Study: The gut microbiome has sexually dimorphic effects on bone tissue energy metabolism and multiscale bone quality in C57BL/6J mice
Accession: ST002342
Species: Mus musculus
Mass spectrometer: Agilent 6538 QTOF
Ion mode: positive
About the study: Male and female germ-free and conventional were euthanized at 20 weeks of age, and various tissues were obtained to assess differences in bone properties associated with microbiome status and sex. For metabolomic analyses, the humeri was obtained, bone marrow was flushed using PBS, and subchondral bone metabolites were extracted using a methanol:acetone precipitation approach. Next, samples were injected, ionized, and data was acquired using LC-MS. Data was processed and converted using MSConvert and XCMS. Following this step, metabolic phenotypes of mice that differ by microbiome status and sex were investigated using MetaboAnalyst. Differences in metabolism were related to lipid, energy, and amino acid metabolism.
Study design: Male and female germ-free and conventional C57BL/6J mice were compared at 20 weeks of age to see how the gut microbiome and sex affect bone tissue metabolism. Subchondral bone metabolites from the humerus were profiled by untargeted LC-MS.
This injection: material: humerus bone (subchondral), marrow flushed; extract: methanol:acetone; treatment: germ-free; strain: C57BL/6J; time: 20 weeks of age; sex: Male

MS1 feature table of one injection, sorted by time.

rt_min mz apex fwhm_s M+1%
16.76 118.907 1.9e3 10 -
16.76 114.955 1.6e3 10 -
16.78 105.940 1.8e3 18 -
16.78 276.886 1.2e3 40 -
16.78 1521.938 1.0e3 10 -
16.80 217.097 4.0e3 14 -
16.80 152.115 1.5e3 15 -
16.83 114.088 1.2e3 11 -
16.83 138.961 1.2e3 29 -
16.83 231.249 1.0e3 8 -
16.85 100.074 1.8e3 11 -
16.85 205.905 1.1e3 26 -
16.90 353.263 3.0e3 114 -
16.90 117.931 2.6e3 4 -
16.90 285.271 2.2e3 27 -
16.90 267.113 1.4e3 16 -
16.92 116.992 2.2e3 48 -
16.94 138.101 4.7e3 12 -
16.94 226.906 1.6e3 19 -
16.96 200.901 8.7e2 14 -
16.99 120.949 1.1e3 16 -
17.01 240.953 1.9e3 20 -
17.01 1221.976 1.6e3 110 -
17.03 130.978 1.4e3 23 -
17.03 148.906 1.2e3 12 -
17.08 114.955 2.4e3 12 -
17.08 111.940 2.0e3 15 -
17.12 425.210 1.1e3 41 -
17.12 342.231 1.0e3 23 -
17.15 161.977 1.7e3 25 -
17.15 220.927 1.4e3 10 -
17.15 120.078 1.2e3 27 -
17.15 289.119 1.1e3 14 -
17.15 305.239 1.1e3 19 -
17.15 269.129 9.0e2 11 -
17.17 114.951 1.9e3 14 -
17.17 250.174 1.1e3 31 -
17.19 113.939 1.2e3 16 -
17.19 239.234 1.1e3 15 -
17.19 266.954 1.1e3 14 -
17.21 138.101 3.8e3 10 -
17.21 231.905 2.0e3 54 -
17.21 1543.932 9.0e2 16 -
17.26 158.976 2.5e3 14 -
17.26 158.959 1.9e3 69 -
17.26 243.936 1.5e3 52 -
17.26 110.067 1.5e3 89 -
17.28 168.951 2.1e3 45 -
17.28 305.154 1.3e3 12 -
17.28 142.945 1.1e3 18 -
17.30 240.958 1.9e3 5 -
17.30 134.891 1.6e3 19 -
17.30 152.115 1.2e3 15 -
17.30 204.884 9.4e2 14 -
17.33 106.062 1.6e3 226 -
17.40 133.004 1.4e3 20 -
17.40 105.008 1.2e3 8 -
17.40 140.915 1.2e3 15 -
17.40 142.954 1.1e3 10 -
17.42 100.939 2.7e3 19 -
17.42 110.056 1.1e3 20 -
17.42 282.897 9.4e2 14 -
17.44 114.914 1.5e3 11 -
17.44 201.883 1.4e3 25 -
17.46 126.997 1.8e3 40 -
17.46 150.123 1.5e3 12 -
17.46 1521.952 1.4e3 331 -
17.46 158.946 1.2e3 16 -
17.46 266.954 9.3e2 10 -
17.49 285.276 2.0e3 34 -
17.49 305.148 1.4e3 5 -
17.49 149.935 7.9e2 12 -
17.51 291.187 1.2e3 10 -
17.51 130.155 1.1e3 14 -
17.55 106.047 1.9e3 428 -
17.55 204.884 1.5e3 29 -
17.55 134.988 1.4e3 11 -
17.55 110.956 1.3e3 8 -
17.55 160.176 1.1e3 20 -
17.58 99.998 2.2e3 291 -
17.58 126.062 1.4e3 64 -
17.58 133.004 1.4e3 10 -
17.58 100.074 1.2e3 8 -
17.60 127.020 1.0e3 8 -
17.60 1543.937 8.0e2 16 -
17.62 149.042 1.2e3 18 -
17.64 130.982 1.4e3 16 -
17.67 143.995 1.9e3 76 -
17.67 297.164 1.5e3 54 -
17.67 112.987 1.3e3 27 -
17.67 250.174 9.9e2 20 -
17.69 105.940 2.1e3 25 -
17.69 120.949 1.5e3 8 -
17.69 381.291 1.3e3 68 -
17.69 104.051 1.3e3 19 -
17.71 127.071 1.5e3 14 -
17.71 320.893 1.3e3 27 -
17.74 141.957 4.1e3 14 -
17.74 147.028 3.3e3 204 -
17.74 240.953 1.6e3 12 -
17.74 149.905 1.4e3 26 -
17.74 114.088 1.1e3 29 -
17.76 220.932 2.1e3 65 -
17.76 134.891 1.4e3 27 -
17.76 193.923 1.4e3 10 -
17.76 121.968 1.2e3 14 -
17.76 215.083 1.0e3 8 -
17.76 267.113 9.6e2 7 -
17.78 161.977 2.1e3 15 -
17.78 133.008 1.5e3 16 -
17.78 150.912 1.2e3 27 -
17.78 100.074 1.2e3 14 -
17.80 111.011 1.4e3 19 -
17.80 150.929 1.1e3 8 -
17.83 205.905 1.1e3 11 -
17.83 178.903 9.7e2 11 -
17.87 141.953 5.1e3 53 -
17.87 138.961 1.2e3 8 -
17.87 142.945 1.0e3 10 -
17.89 256.902 1.0e3 15 -
17.89 114.914 9.1e2 7 -
17.92 124.012 2.6e3 25 -
17.92 243.936 1.4e3 19 -
17.92 110.056 1.3e3 16 -
17.94 130.978 1.8e3 18 -
17.94 120.949 1.7e3 8 -
17.94 425.210 1.1e3 8 -
17.96 285.271 1.9e3 7 -
17.96 267.261 9.6e2 11 -
17.99 305.154 1.5e3 26 -
18.01 244.915 3.5e3 277 -
18.01 381.291 1.8e3 15 -
18.01 126.965 1.7e3 8 -
18.01 120.078 1.3e3 25 -
18.03 217.097 4.0e3 11 -
18.03 140.915 1.0e3 11 -
18.05 231.900 1.3e3 10 -
18.05 132.936 1.2e3 38 -
18.05 193.977 9.2e2 10 -
18.05 123.135 9.0e2 11 -
18.08 285.276 2.3e3 7 -
18.08 172.861 1.5e3 18 -
18.08 105.940 1.3e3 16 -
18.08 277.210 8.8e2 14 -
18.10 217.103 4.1e3 86 -
18.10 105.008 1.7e3 34 -
18.10 113.935 1.4e3 8 -
18.17 138.101 3.7e3 10 -
18.17 294.896 2.1e3 199 -
18.17 175.915 1.7e3 40 -
18.17 224.909 1.2e3 18 -
18.17 320.893 1.0e3 11 -
18.17 137.106 1.0e3 8 -
18.19 285.271 2.3e3 5 -
18.19 133.008 2.0e3 14 -
18.19 152.901 1.8e3 27 -
18.21 130.978 1.8e3 18 -
18.21 198.909 1.7e3 15 -
18.21 220.947 1.2e3 12 -
18.24 297.164 1.8e3 7 -
18.24 134.988 1.6e3 27 -
18.26 305.148 1.6e3 11 -
18.28 168.933 3.5e3 198 -
18.28 245.095 1.5e3 45 -
18.28 239.234 1.3e3 10 -
18.28 381.291 1.1e3 11 -
18.30 217.097 3.3e3 14 -
18.30 137.962 2.9e3 136 -
18.30 204.884 1.7e3 27 -
18.33 126.965 1.6e3 19 -
18.33 220.927 1.5e3 8 -
18.33 149.935 1.1e3 12 -
18.35 305.154 1.4e3 14 -
18.35 243.936 1.2e3 34 -
18.37 134.891 1.6e3 15 -
18.37 149.901 1.2e3 15 -
18.37 137.102 1.2e3 10 -
18.42 132.099 1.6e3 20 -
18.42 294.896 1.6e3 19 -
18.42 193.972 1.3e3 22 -
18.44 140.915 1.2e3 11 -
18.44 267.113 9.2e2 11 -
18.44 160.176 8.8e2 14 -
18.46 112.987 1.7e3 31 -
18.46 191.938 1.5e3 26 -
18.46 130.962 1.5e3 23 -
18.48 138.097 3.1e3 57 -
18.48 111.940 2.1e3 61 -
18.48 126.961 1.9e3 15 -
18.48 120.949 1.9e3 27 -
18.48 305.239 1.1e3 12 -
18.48 276.886 1.1e3 10 -
18.51 192.937 4.9e3 169 -
18.51 158.976 2.5e3 16 -
18.51 138.961 1.8e3 35 -
18.51 231.905 1.4e3 16 -
18.53 120.903 1.4e3 12 -
18.53 162.903 1.4e3 18 -
18.55 161.977 2.1e3 44 -
18.55 226.901 2.0e3 98 -
18.55 176.986 1.4e3 14 -
18.58 118.907 3.9e3 139 -
18.58 115.975 3.8e3 174 -
18.58 269.129 1.1e3 10 -
18.60 121.968 1.4e3 16 -
18.62 217.103 3.9e3 22 -
18.62 158.972 2.9e3 110 -
18.62 102.951 2.4e3 74 -
18.62 134.988 1.7e3 35 -
18.62 210.901 1.2e3 15 -
18.64 110.941 5.4e3 172 -
18.64 142.958 1.7e3 16 -
18.64 178.024 1.7e3 97 -
18.64 198.909 1.2e3 16 -
18.67 149.935 1.4e3 8 -
18.67 156.957 1.3e3 16 -
18.67 266.954 1.2e3 29 -
18.67 196.913 8.8e2 8 -
18.69 100.939 5.4e3 22 -
18.69 172.861 2.0e3 15 -
18.69 193.928 1.7e3 45 -
18.69 305.154 1.5e3 10 -
18.69 110.067 1.5e3 34 -
18.71 110.005 3.6e3 165 -
18.71 193.923 2.7e3 19 -
18.71 100.074 1.6e3 22 -
18.71 148.906 1.1e3 12 -
18.73 166.936 3.9e3 124 -
18.73 110.970 1.8e3 60 -
18.73 111.011 1.6e3 38 -
18.76 270.912 1.9e3 185 -
18.78 174.143 2.6e3 432 -
18.80 1243.958 2.8e3 238 -
18.80 107.006 2.7e3 105 -
18.80 158.976 2.7e3 14 -
18.80 114.914 1.5e3 33 -
18.80 276.886 1.2e3 16 -
18.83 121.968 1.4e3 8 -
18.85 138.994 3.0e3 211 -
18.85 123.007 2.8e3 207 -
18.85 130.978 2.1e3 23 -
18.87 110.956 2.8e3 8 -
18.87 240.953 2.1e3 139 -
18.89 111.943 2.7e3 8 -
18.89 208.906 2.0e3 144 -
18.89 123.027 1.4e3 56 -
18.89 133.008 1.2e3 23 -
18.89 1543.937 1.2e3 25 -
18.92 149.901 2.0e3 14 -
18.92 120.949 1.8e3 42 -
18.92 159.965 1.2e3 11 -
18.94 1221.976 2.2e3 221 -
18.94 130.962 1.4e3 37 -
18.96 425.210 1.4e3 35 -
18.96 106.062 1.2e3 22 -
19.01 114.955 3.9e3 162 -
19.01 111.940 2.3e3 11 -
19.01 175.915 2.2e3 147 -
19.01 201.883 2.0e3 181 -
19.03 133.924 3.3e3 136 -
19.03 150.929 1.9e3 49 -
19.03 193.928 1.7e3 12 -
19.03 231.905 1.1e3 8 -
19.05 246.857 3.1e3 67 -
19.05 161.977 2.3e3 33 -
19.05 126.957 2.3e3 27 -
19.07 124.963 4.7e3 227 -
19.07 134.887 1.5e3 11 -
19.07 114.088 1.2e3 19 -
19.07 190.927 1.1e3 12 -
19.10 108.957 4.8e3 124 -
19.10 158.972 3.2e3 19 -
19.10 168.951 3.0e3 229 -
19.10 158.946 2.5e3 95 -
19.10 158.959 2.2e3 90 -
19.10 226.906 1.9e3 25 -
19.10 224.909 1.3e3 15 -
19.12 111.943 2.5e3 12 -
19.12 143.995 2.1e3 27 -
19.12 110.067 1.5e3 41 -
19.12 148.906 1.1e3 12 -
19.14 116.973 5.5e3 108 -
19.14 130.982 2.4e3 30 -
19.14 178.024 2.4e3 64 -
19.14 111.965 2.1e3 120 -
19.14 172.856 2.0e3 82 -
19.14 113.939 1.7e3 23 -
19.14 126.062 1.3e3 27 -
19.17 152.901 2.1e3 93 -
19.17 132.099 1.0e3 10 -
19.19 128.948 3.8e3 135 -
19.19 164.992 2.5e3 80 -
19.21 138.961 2.1e3 25 -
19.21 120.078 1.2e3 12 -
19.21 209.978 1.1e3 14 -
19.23 226.901 1.7e3 12 -
19.23 116.947 1.5e3 12 -
19.23 100.074 1.3e3 8 -
19.26 243.936 1.4e3 22 -
19.26 140.915 1.3e3 12 -
19.26 109.099 1.2e3 25 -
19.26 381.291 1.2e3 26 -
19.32 100.939 5.7e3 25 -
19.32 217.103 3.6e3 11 -
19.32 132.099 1.2e3 8 -
19.35 158.976 2.8e3 18 -
19.35 204.884 1.9e3 41 -
19.35 105.940 1.6e3 45 -
19.35 266.954 1.2e3 11 -
19.37 134.891 2.4e3 27 -
19.37 126.961 2.1e3 19 -
19.37 220.932 2.0e3 76 -
19.37 176.986 1.5e3 27 -
19.37 135.001 1.5e3 34 -
19.37 305.239 1.4e3 16 -
19.39 120.952 2.1e3 5 -
19.39 105.008 1.7e3 11 -
19.39 106.062 1.2e3 16 -
19.42 123.054 3.2e3 199 -
19.42 138.097 2.4e3 65 -
19.42 285.276 2.1e3 10 -
19.42 111.943 1.8e3 15 -
19.42 198.924 1.1e3 14 -
19.44 150.912 1.9e3 93 -
19.44 198.909 1.9e3 20 -
19.44 191.938 1.7e3 31 -
19.44 305.154 1.3e3 18 -
19.46 116.992 3.0e3 135 -
19.48 132.899 3.4e3 185 -
19.48 156.957 1.6e3 8 -
19.48 342.231 1.2e3 14 -
19.53 112.987 2.0e3 59 -
19.53 116.958 1.2e3 22 -
19.53 167.913 1.1e3 19 -
19.55 150.929 2.0e3 23 -
19.55 114.985 1.2e3 22 -
19.57 136.057 4.3e3 46 -
19.57 425.210 1.6e3 33 -
19.57 231.905 1.5e3 23 -
19.57 149.901 1.5e3 22 -
19.57 177.950 1.2e3 18 -
19.57 224.904 1.2e3 11 -
19.60 132.063 1.5e3 34 -
19.60 243.936 1.3e3 41 -
19.62 217.103 4.1e3 14 -
19.62 111.940 1.8e3 8 -
19.62 110.056 1.5e3 90 -
19.64 158.972 2.8e3 18 -
19.64 294.896 1.8e3 52 -
19.64 245.095 1.6e3 34 -
19.64 133.908 1.5e3 40 -
19.64 1259.942 1.4e3 10 -
19.64 116.947 1.1e3 18 -
19.67 230.884 5.0e3 166 -
19.67 1543.934 1.0e3 11 -
19.69 149.042 2.1e3 45 -
19.69 293.202 9.9e2 10 -
19.71 113.935 1.5e3 14 -
19.71 277.210 1.4e3 18 -
19.73 297.164 1.5e3 23 -
19.76 164.916 1.0e3 11 -
19.80 158.976 2.7e3 11 -
19.80 153.000 1.9e3 30 -
19.82 132.936 2.2e3 101 -
19.85 111.940 2.1e3 104 -
19.85 161.977 1.8e3 18 -
19.85 149.935 8.3e2 10 -
19.87 110.970 1.8e3 67 -
19.87 250.174 1.4e3 12 -
19.87 133.008 1.2e3 15 -
19.89 117.931 4.6e3 155 -
19.89 149.905 2.0e3 12 -
19.89 120.949 1.8e3 33 -
19.89 113.939 1.6e3 15 -
19.89 123.027 1.1e3 11 -
19.89 369.345 9.1e2 10 -
19.91 193.991 2.1e3 147 -
19.91 126.961 1.9e3 5 -
19.91 116.958 1.5e3 18 -
19.94 214.910 2.6e3 19 -
19.94 301.134 2.2e3 72 -
19.96 111.011 1.6e3 12 -
19.96 126.062 9.6e2 12 -
19.98 158.972 3.0e3 25 -
19.98 220.932 1.9e3 14 -
19.98 425.210 1.4e3 23 -
19.98 110.974 1.3e3 12 -
19.98 146.077 1.1e3 22 -
20.01 217.097 4.0e3 23 -
20.01 126.124 1.7e3 38 -
20.01 142.958 1.6e3 26 -
20.03 285.271 2.2e3 27 -
20.03 105.008 1.3e3 49 -
20.03 215.083 1.3e3 29 -
20.05 195.909 3.7e3 127 -
20.05 138.961 1.7e3 33 -
20.07 176.926 5.6e3 166 -
20.07 110.956 2.4e3 16 -
20.07 191.938 1.8e3 37 -
20.07 305.154 1.6e3 26 -
